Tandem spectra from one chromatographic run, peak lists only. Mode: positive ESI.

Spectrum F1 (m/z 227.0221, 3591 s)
strong (>30%): 100.032 108.106
medium (5-30%): 54.924 69.030 83.088 88.092 95.070 109.147 114.003 115.004 150.958
weak (<5%): 57.039 71.064 81.077 97.067 100.977 105.007 111.053 122.966 135.054 142.026 145.022 147.173 157.001 159.052 173.090 210.996

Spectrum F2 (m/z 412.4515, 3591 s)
strong (>30%): 56.922 100.099 395.335
medium (5-30%): 58.927 79.941 83.095 87.033 89.053 97.059 100.880 110.970 117.004 124.859 128.050 130.850 143.018 145.013 175.139 182.183 192.078 210.234 210.861 219.941 236.987 312.845 323.984 328.205 335.100 336.288 342.156 350.738 357.144 359.065 370.093 377.141 396.006

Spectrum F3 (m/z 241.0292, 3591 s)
strong (>30%): 54.958 57.029 68.963 80.965 83.075 91.117 95.020 109.112 111.152 113.975 121.043 125.055 170.977 185.037 213.099 223.108
medium (5-30%): 66.977 69.946 71.021 72.949 85.994 93.025 105.019 107.133 113.076 118.972 123.019 133.108 141.129 154.890 157.032 159.027 163.192 182.858 195.025 197.099

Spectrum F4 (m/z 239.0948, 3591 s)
strong (>30%): 72.983 74.036 91.093 95.094 157.981 221.937 222.238
medium (5-30%): 55.932 56.949 58.946 83.103 84.100 85.122 86.024 92.092 98.915 105.972 109.040 121.003 121.963 130.093 130.975 132.951 149.121 150.068 151.101 153.990 155.982 163.076 166.116 171.789 181.995 196.189 204.128 211.113 222.943

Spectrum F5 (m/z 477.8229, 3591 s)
strong (>30%): 72.966 149.016 149.980 167.878 224.074 224.944 225.963 226.920 237.950 239.731 240.132 281.902 282.994 284.031 296.109 296.803 297.218 298.142 299.828 361.195 371.927 392.001 412.861
medium (5-30%): 167.088 220.225 220.949 230.093 238.827 284.861 295.692 316.164 325.201 356.135 358.965 369.879 406.833

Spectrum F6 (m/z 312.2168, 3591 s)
strong (>30%): 222.087 226.049 238.998 240.055
medium (5-30%): 56.937 73.025 91.041 149.104 221.113 224.978
weak (<5%): 71.003 88.070 91.976 100.973 102.953 114.988 122.995 137.099 142.898 160.930 167.178 167.999 182.862 223.968 227.792 237.916 266.248 294.346 294.859

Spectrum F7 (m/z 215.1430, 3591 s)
strong (>30%): 121.021
medium (5-30%): 54.989 68.943 70.961 73.079 81.105 83.066 93.050 95.077 97.074 99.999 105.029 109.074 110.998 127.065 128.170 130.945 141.837 145.073 150.993 159.042 173.025 174.960 180.105 186.931 197.017
weak (<5%): 67.087 79.046 101.046 119.157 133.054 137.065 141.008 155.005 167.969 168.946

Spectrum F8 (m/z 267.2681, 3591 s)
strong (>30%): 56.981 83.053 85.037 98.934 109.023 149.019 248.998
medium (5-30%): 54.905 67.095 68.944 71.035 81.091 97.021 100.901 107.139 111.095 113.061 119.015 130.984 133.103 135.117 137.034 151.104 159.061 160.959 177.019 189.090 206.096 207.263 209.196 211.144 225.172 225.853 230.883 240.780 243.900

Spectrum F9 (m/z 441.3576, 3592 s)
strong (>30%): 99.017 352.164
medium (5-30%): 180.998
weak (<5%): 54.934 109.036 127.036 152.980 199.049 202.844 203.194 315.088 352.737 424.342

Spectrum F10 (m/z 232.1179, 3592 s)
strong (>30%): 203.949
medium (5-30%): 56.966 67.045 69.026 79.024 83.048 99.014 100.050 101.073 107.040 109.041 111.071 118.974 137.174 142.124 144.111 146.145 150.068 168.869 174.045 175.893 186.170 188.064 194.010 196.017 206.116 213.826 222.104
weak (<5%): 80.906 96.969 102.081 133.991 164.842 175.062 182.027 230.000

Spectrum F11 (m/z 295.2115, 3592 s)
strong (>30%): 224.935
medium (5-30%): 73.008 91.022 226.975

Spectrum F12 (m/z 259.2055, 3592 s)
strong (>30%): 95.090 98.987 110.953 123.070 129.091 158.937 175.080 213.074 214.997
medium (5-30%): 54.969 68.992 70.940 86.045 101.013 102.002 109.080 113.986 121.081 129.851 135.018 142.110 143.189 147.178 150.953 166.828 169.095 170.853 183.078 185.806 189.192 195.042 196.897 202.887 217.126 231.078 241.215

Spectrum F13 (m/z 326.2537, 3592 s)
strong (>30%): 56.986 58.887 71.033 89.015
medium (5-30%): 44.954 84.982 87.979 94.902 98.980 117.101 120.955 125.115 141.859 163.010 163.931 179.129 183.123 185.065 210.051 216.838 227.070 240.895 253.056 290.150
weak (<5%): 70.033 96.984 99.984 111.088 127.148 142.937 167.878 171.033 176.936 242.756 244.161 291.179

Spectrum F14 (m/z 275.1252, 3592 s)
strong (>30%): 56.975 68.945 70.962 95.056 105.039 122.919 160.977 196.931 215.133 219.090 257.029
medium (5-30%): 54.991 72.944 81.010 84.906 88.973 90.926 97.126 107.018 114.059 129.032 131.079 137.154 151.039 159.197 166.915 176.867 199.205 201.011 203.135 210.874 217.075 228.896 233.009 234.100 247.019

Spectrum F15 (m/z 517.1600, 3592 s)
strong (>30%): 221.043 224.940 239.070
medium (5-30%): 72.912 91.031 147.050 148.957 167.037 226.899 284.882 295.011 313.172 324.169 331.704 340.909 343.877 381.339 445.510 456.812 473.234 489.191 499.039
weak (<5%): 128.902 163.865 194.918 253.789 289.017 304.159 318.850 373.304 385.423 404.110 411.191 448.544 474.086 482.459

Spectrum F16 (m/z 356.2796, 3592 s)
strong (>30%): 73.074 91.015 285.063 286.037
medium (5-30%): 71.102 74.043 85.069 92.097 93.119 101.942 120.903 161.041 177.168 196.988 268.924 269.886 270.196
weak (<5%): 66.892 74.952 95.010 96.011 99.129 142.130 142.907 159.953 165.026 176.193 181.821 227.275 238.149 241.199 284.239 299.170 304.060 321.064 327.998

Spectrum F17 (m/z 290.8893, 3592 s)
strong (>30%): 56.952 58.936 121.084 217.157 218.803 273.210
medium (5-30%): 54.938 68.969 72.952 73.877 79.047 99.013 99.995 100.993 108.938 119.068 133.171 135.057 136.874 148.967 150.933 179.101 188.123 189.167 194.926 196.903 201.060 220.197 231.032 233.183 235.139 238.219 256.101 267.933 272.818 276.159

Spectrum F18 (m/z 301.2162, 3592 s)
strong (>30%): 113.102 214.989 216.153 242.063 254.885 283.120
medium (5-30%): 56.982 83.078 86.105 94.940 97.091 99.015 109.083 121.155 123.097 125.140 126.017 129.140 133.006 135.132 147.041 158.887 159.977 163.175 167.016 174.891 208.986 211.042 213.869 227.132 229.201 240.969 253.086 259.989 282.767 285.166

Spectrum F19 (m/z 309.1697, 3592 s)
strong (>30%): 58.961
medium (5-30%): 56.966 117.105
weak (<5%): 82.989 85.049 91.065 108.999 123.054 138.831 169.072 174.827 252.934 291.323

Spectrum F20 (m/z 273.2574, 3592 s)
strong (>30%): 69.032 71.028 83.064 95.116 107.015 121.070 132.164 133.004 147.054 159.111 163.156 175.192 187.048 195.063 203.170 213.065 214.875 225.169 227.232 231.168 254.999
medium (5-30%): 85.068 98.938 100.088 109.126 123.131 137.153 161.081 165.945 172.920 176.119 177.075 185.223 197.120 199.041 244.813

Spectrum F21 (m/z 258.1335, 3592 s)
strong (>30%): 57.917 230.031
medium (5-30%): 54.991 56.928 66.936 70.949 80.950 83.042 84.073 85.022 85.917 106.100 107.064 108.131 117.064 121.107 123.102 137.103 138.015 139.070 142.165 143.915 145.024 159.921 169.025 175.958 181.043 184.116 187.995 202.008 213.775 215.942 216.972 223.753 234.008 240.871

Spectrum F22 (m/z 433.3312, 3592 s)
strong (>30%): 71.003 84.083 85.944 147.171 149.072 171.037 275.125 296.925 360.664 395.796 397.914 416.115
medium (5-30%): 57.009 71.915 85.079 92.978 98.989 115.031 194.112 195.029 201.961 208.877 245.734 255.296 269.017 283.063 312.885 313.243 331.790 333.913 334.746 380.159 385.789 390.110 402.066 416.703

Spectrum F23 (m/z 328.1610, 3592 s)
strong (>30%): 221.024 224.975 239.036
medium (5-30%): 73.019 91.110 98.991 111.148 226.985
weak (<5%): 56.951 85.041 90.007 113.021 152.932 153.940 172.030 232.900 234.002 247.165 251.026

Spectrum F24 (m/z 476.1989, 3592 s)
strong (>30%): 148.904 149.987 167.928 221.093 222.167 224.069 224.999 226.185 227.083 239.042 240.041 241.178 296.193 296.916 298.060 299.139 300.068 301.217 301.949 370.299 370.998 371.954 372.335
medium (5-30%): 150.898 166.967 169.098 221.801 223.020 227.809 228.168 242.033 286.096 295.747 300.820 356.217 357.022

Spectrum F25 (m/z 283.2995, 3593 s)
strong (>30%): 88.095 142.002
medium (5-30%): 54.967
weak (<5%): 56.940

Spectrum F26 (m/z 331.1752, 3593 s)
strong (>30%): 99.026
medium (5-30%): 72.956 81.014 89.040 91.055 108.027 117.030 136.994 176.994 203.000 313.110
weak (<5%): 56.930 71.011 92.003 101.116 106.963 140.131 149.070 149.962 160.979 170.043 175.069 185.050 186.840 201.163 212.978 215.941 219.234 224.942 226.047 228.883 233.197 240.874 252.902 256.738 270.883

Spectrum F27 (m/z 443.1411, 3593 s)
strong (>30%): 203.146
medium (5-30%): 71.044 121.098 139.082 185.106
weak (<5%): 56.947 149.070 167.130 222.109 238.991 240.029 315.245

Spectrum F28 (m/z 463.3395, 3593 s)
strong (>30%): 359.989 430.127
medium (5-30%): 73.000 91.050 149.091 225.015 342.016 358.801 359.181
weak (<5%): 74.031 150.018 150.985 167.011 223.018 223.980 226.745 282.890 298.935 337.166 341.015 343.958 351.216 358.244 403.107 446.048

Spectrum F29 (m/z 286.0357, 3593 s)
strong (>30%): 56.924 85.056 96.985 144.972 152.950 160.867 162.929 217.094 219.043 270.017
medium (5-30%): 69.037 70.989 99.041 109.070 114.005 123.122 124.833 142.085 157.063 160.024 168.968 171.032 176.976 179.039 184.051 200.947 213.137 214.981 224.162 233.150 240.773 244.974 251.073 262.764 268.133 272.067

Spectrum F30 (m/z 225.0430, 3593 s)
strong (>30%): 54.991 83.072
medium (5-30%): 72.939
weak (<5%): 57.006 95.083 121.118 123.002 209.129

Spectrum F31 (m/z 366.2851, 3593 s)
strong (>30%): 56.983 58.964 99.110 101.052 259.937
medium (5-30%): 68.976 71.034 87.978 91.038 96.959 113.085 114.997 117.025 121.077 122.900 134.016 142.154 156.959 174.153 176.007 178.010 182.126 190.190 195.206 202.213 217.052 253.125 268.118 270.338 271.304 274.059 281.159 317.291 320.958 324.302 330.835

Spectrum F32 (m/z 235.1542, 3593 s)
strong (>30%): 56.997 179.059
medium (5-30%): 123.003
weak (<5%): 44.945 68.917 81.027 83.054 85.011 95.058 101.062 109.003 111.054 119.026 135.082 137.095 147.069 161.154 163.032 174.085 174.972 177.159 217.262 218.060 219.072

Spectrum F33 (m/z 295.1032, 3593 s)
strong (>30%): 226.067 226.962 228.048
medium (5-30%): 54.928 56.976 59.002 70.019 71.041 71.877 72.983 74.036 74.962 80.976 87.019 90.992 91.994 92.882 99.033 108.949 121.084 132.978 151.032 164.204 182.126 224.882 228.969 230.234 238.255 245.212 252.913 263.081 280.079 281.119 282.074 283.853 284.280

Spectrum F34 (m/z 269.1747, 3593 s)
strong (>30%): 54.943 99.047
medium (5-30%): 57.024
weak (<5%): 81.103 82.936 97.136

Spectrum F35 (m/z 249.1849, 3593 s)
strong (>30%): 59.007 80.970 98.954 101.034 162.048 194.177 203.968 205.954 232.013
medium (5-30%): 43.930 54.954 57.022 57.923 71.044 79.012 81.974 84.032 84.942 87.120 104.986 110.145 111.881 118.077 118.919 123.092 130.991 136.991 140.100 150.098 160.856 161.211 166.055 176.942 215.072 226.990 229.827

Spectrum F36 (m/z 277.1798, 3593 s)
strong (>30%): 59.945 158.009 236.145
medium (5-30%): 54.982 57.058 57.999 69.103 70.975 72.037 73.030 98.921 101.047 104.910 108.137 109.128 140.064 147.030 158.875 163.044 172.096 172.913 181.974 184.104 187.231 189.204 190.084 193.000 195.990 204.102 214.188 218.067 219.236 221.759 242.012 260.874 269.062

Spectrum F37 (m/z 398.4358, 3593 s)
strong (>30%): 71.103 72.905 85.087 87.103
medium (5-30%): 68.980 81.007 88.948 107.057 113.951 142.138 149.854 163.184 165.936 181.873 184.159 186.159 196.092 209.970 223.052 231.881 233.177 244.215 261.065 262.845 268.140 270.070 273.131 291.117 316.095 326.198 337.718 338.969 342.374 351.737 356.164 372.973

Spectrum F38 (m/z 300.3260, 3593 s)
strong (>30%): 57.057 282.099
medium (5-30%): 54.904 58.056 71.049 72.904 80.876 83.053 86.047 97.108 100.926 109.111 111.094 112.927 121.146 132.962 150.097 164.017 174.027 176.191 185.891 214.966 217.043 218.869 226.134 227.137 240.161 243.165 264.119 265.317 267.877 283.038 283.714 284.120 284.819 285.750

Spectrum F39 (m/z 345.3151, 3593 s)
strong (>30%): 99.104 107.116 109.124 203.978 221.819 222.139 327.291
medium (5-30%): 69.064 71.094 85.071 95.054 147.050 148.876 163.069 172.863 176.966 179.083 179.898 181.109 189.096 203.260 217.238 236.868 254.088 259.194 271.252 283.199 284.023 285.045 289.209 301.065 307.042 326.929 327.792 328.206 330.328

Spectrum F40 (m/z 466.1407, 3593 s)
strong (>30%): 91.082 179.134 360.917 362.934 433.124
medium (5-30%): 73.013 93.089 135.100 151.029 168.203 168.880 195.027 209.163 217.943 222.831 223.191 227.154 231.201 261.085 287.126 337.054 342.697 344.695 361.908 364.007 367.407 368.904 393.204 394.192 399.904 404.139 410.320 429.413 431.307 442.149 449.187

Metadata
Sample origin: Homo sapiens
Acquired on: Orbitrap Eclipse
Study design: Lipidomics of NIST SRM 1950 reference plasma was used to test a capillary LC/nanoelectrospray method on an Orbitrap Tribrid instrument. MS/MS acquisition in the Orbitrap analyzer was compared with acquisition in the quadrupole linear ion trap (QLT), each in triplicate.
Method: MS/MS in quadrupole linear ion trap
Material: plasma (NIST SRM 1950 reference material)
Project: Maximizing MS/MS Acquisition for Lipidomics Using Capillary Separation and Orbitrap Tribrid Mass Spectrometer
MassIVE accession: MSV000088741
